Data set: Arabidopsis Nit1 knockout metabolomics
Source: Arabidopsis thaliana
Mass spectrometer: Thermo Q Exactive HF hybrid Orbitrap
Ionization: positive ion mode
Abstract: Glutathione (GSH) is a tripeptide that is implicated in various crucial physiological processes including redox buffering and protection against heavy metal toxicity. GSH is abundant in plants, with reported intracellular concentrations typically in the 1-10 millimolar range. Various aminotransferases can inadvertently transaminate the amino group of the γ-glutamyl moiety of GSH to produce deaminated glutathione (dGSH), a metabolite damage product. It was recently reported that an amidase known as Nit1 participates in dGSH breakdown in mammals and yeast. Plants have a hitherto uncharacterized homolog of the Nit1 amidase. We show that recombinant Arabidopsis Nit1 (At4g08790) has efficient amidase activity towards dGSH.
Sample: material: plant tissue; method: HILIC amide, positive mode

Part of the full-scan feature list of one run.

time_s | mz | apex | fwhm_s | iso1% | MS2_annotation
402 | 143.0816 | 3.7e8 | 3 | 7 | C6H11N2O2+
402 | 276.1380 | 3.4e7 | 2 | 11 |
402 | 125.0711 | 1.5e7 | 3 | 2 |
402 | 234.0199 | 1.5e7 | 3 | 7 | C6H13NO4S [M+K]+
402 | 377.0750 | 9.7e6 | 2 | - | C15H18KN2O7+
404 | 203.2233 | 2.7e7 | 8 | 11 |
405 | 131.1180 | 1.3e8 | 3 | 0 | C6H14N2O [M+H]+
405 | 114.0915 | 2.5e7 | 3 | 7 |
405 | 205.0974 | 1.7e7 | 2 | 11 | C11H13N2O2+
405 | 169.0739 | 1.1e7 | 3 | 7 |
405 | 166.0864 | 1.1e8 | 3 | 10 | C9H12NO2+
405 | 120.0809 | 3.0e7 | 3 | 0 | C8H10N+
405 | 241.9982 | 1.7e7 | 3 | 9 |
409 | 337.0722 | 2.6e7 | 3 | 12 |
411 | 124.9227 | 2.5e7 | 5 | - |
412 | 132.1020 | 1.4e7 | 1 | 13 |
413 | 132.1020 | 2.5e7 | 2 | 7 |
414 | 556.0150 | 1.3e7 | 2 | 18 |
415 | 252.0458 | 1.7e7 | 13 | 11 |
419 | 122.9246 | 2.4e8 | 11 | 1 |
419 | 290.8475 | 1.3e8 | 9 | 3 |
419 | 206.8861 | 8.7e7 | 10 | 2 |
419 | 374.8090 | 1.9e7 | 8 | 5 |
419 | 458.7704 | 1.8e7 | 8 | 5 |
419 | 542.7320 | 1.2e7 | 8 | - |
421 | 156.0422 | 1.6e8 | 3 | 6 |
421 | 207.1421 | 3.3e7 | 2 | 9 |
421 | 188.0508 | 1.6e7 | 2 | 6 |
421 | 118.0863 | 2.7e8 | 2 | 0 |
421 | 165.0988 | 1.4e8 | 3 | 5 |
421 | 150.0949 | 3.9e7 | 2 | 6 | C6H16NOS+
422 | 127.1428 | 3.1e8 | 3 | 6 |
422 | 119.0897 | 1.5e7 | 4 | 3 |
423 | 202.1262 | 1.2e7 | 16 | - | 9-methanesulfinylnonanenitrile, C10H19NOS [M+H]+
424 | 132.1020 | 1.2e8 | 3 | 7 | C6H14NO2+
424 | 86.0965 | 2.8e7 | 4 | 7 | C5H12N+
426 | 354.1187 | 1.8e7 | 2 | 17 | C16H20NO8+
426 | 62.0603 | 1.5e7 | 1 | - |
428 | 62.0603 | 7.8e7 | 2 | 0 |
428 | 229.1549 | 2.5e7 | 4 | 12 |
431 | 363.0957 | 2.5e7 | 2 | 16 |
436 | 138.0550 | 2.7e7 | 3 | 8 | C7H8NO2+
437 | 174.0352 | 1.1e7 | 3 | - |
438 | 136.0792 | 8.8e8 | 3 | 0 | C5H14NOS+
438 | 119.0527 | 1.1e8 | 3 | 6 | C5H11OS+
438 | 321.0950 | 8.7e7 | 3 | 11 |
438 | 137.0824 | 4.8e7 | 3 | 2 |
438 | 101.0421 | 2.5e7 | 3 | 5 |
438 | 150.0585 | 2.1e7 | 3 | 5 | Methionine, C5H11NO2S [M+H]+
438 | 70.0653 | 1.1e7 | 2 | 5 |
438 | 72.0809 | 4.3e7 | 3 | 3 |
439 | 250.1474 | 1.6e7 | 2 | 11 |
439 | 288.1034 | 1.4e7 | 2 | 12 |
440 | 214.0898 | 9.0e7 | 25 | 11 |
440 | 422.1661 | 1.1e7 | 4 | 16 |
440 | 404.1556 | 3.7e7 | 3 | 19 |
440 | 425.0848 | 1.7e8 | 3 | 19 |
440 | 443.0955 | 1.3e7 | 3 | 19 |
441 | 86.0601 | 3.5e7 | 2 | 5 | C4H8NO+
441 | 103.0867 | 3.0e7 | 2 | 4 |
441 | 409.1110 | 1.5e7 | 3 | 19 | C17H22NaO10+
441 | 119.0527 | 1.0e7 | 2 | - | C5H11OS+
443 | 159.0766 | 2.6e7 | 3 | 7 |
443 | 141.0660 | 9.7e6 | 3 | 6 |
444 | 122.0635 | 1.2e8 | 3 | 0 | C4H12NOS+
444 | 105.0370 | 7.6e7 | 3 | 4 |
445 | 321.0950 | 1.7e7 | 2 | 12 |
445 | 253.0588 | 1.3e7 | 3 | 10 |
445 | 413.0485 | 1.1e7 | 4 | 15 |
446 | 219.0268 | 2.4e8 | 8 | 7 |
446 | 203.0528 | 1.4e8 | 6 | 7 |
446 | 233.0247 | 6.6e7 | 5 | 7 |
446 | 312.1306 | 5.3e7 | 3 | 12 | C12H18N5O5+
446 | 217.0509 | 2.1e7 | 5 | 7 |
446 | 180.0868 | 1.3e7 | 12 | 7 |
446 | 162.0762 | 1.9e7 | 3 | 8 | Glutamic acid gamma methyl ester, C6H11NO4 [M+H]+
447 | 89.0711 | 2.2e7 | 3 | 3 |
448 | 252.0305 | 2.3e7 | 3 | 6 |
448 | 214.0749 | 1.1e7 | 3 | 5 |
448 | 307.0794 | 5.0e7 | 2 | 11 |
448 | 335.0743 | 4.9e7 | 2 | 12 |
448 | 241.1549 | 2.9e7 | 13 | 12 | C12H21N2O3+
448 | 291.1054 | 2.2e7 | 2 | 11 |
448 | 319.1004 | 1.6e7 | 2 | 11 |
449 | 146.0925 | 2.2e8 | 1 | 0 | 4-guanidinobutanoic acid, C5H11N3O2 [M+H]+
450 | 146.0925 | 2.8e8 | 2 | 0 | 4-guanidinobutanoic acid, C5H11N3O2 [M+H]+
450 | 147.0958 | 1.5e7 | 3 | - |
450 | 328.1394 | 1.6e7 | 2 | 16 |
451 | 210.0619 | 6.1e7 | 2 | 7 |
451 | 372.1149 | 6.0e7 | 2 | 14 | C13H26NO7S2+
451 | 195.0688 | 3.9e7 | 3 | 7 |
451 | 469.0984 | 1.3e7 | 2 | 17 |
451 | 452.0718 | 1.1e7 | 2 | 16 |
452 | 132.1132 | 9.6e7 | 2 | 6 |
452 | 302.1350 | 4.0e7 | 2 | 13 | C12H20N3O6+
452 | 115.0867 | 3.3e7 | 2 | 5 | C5H11N2O+
452 | 160.0792 | 2.0e7 | 6 | 7 | C7H14NOS+
452 | 182.0814 | 1.1e7 | 2 | 10 | Tyrosine, C9H11NO3 [M+H]+
454 | 118.0863 | 4.5e7 | 6 | 6 |
454 | 226.9516 | 1.1e7 | 2 | 2 |
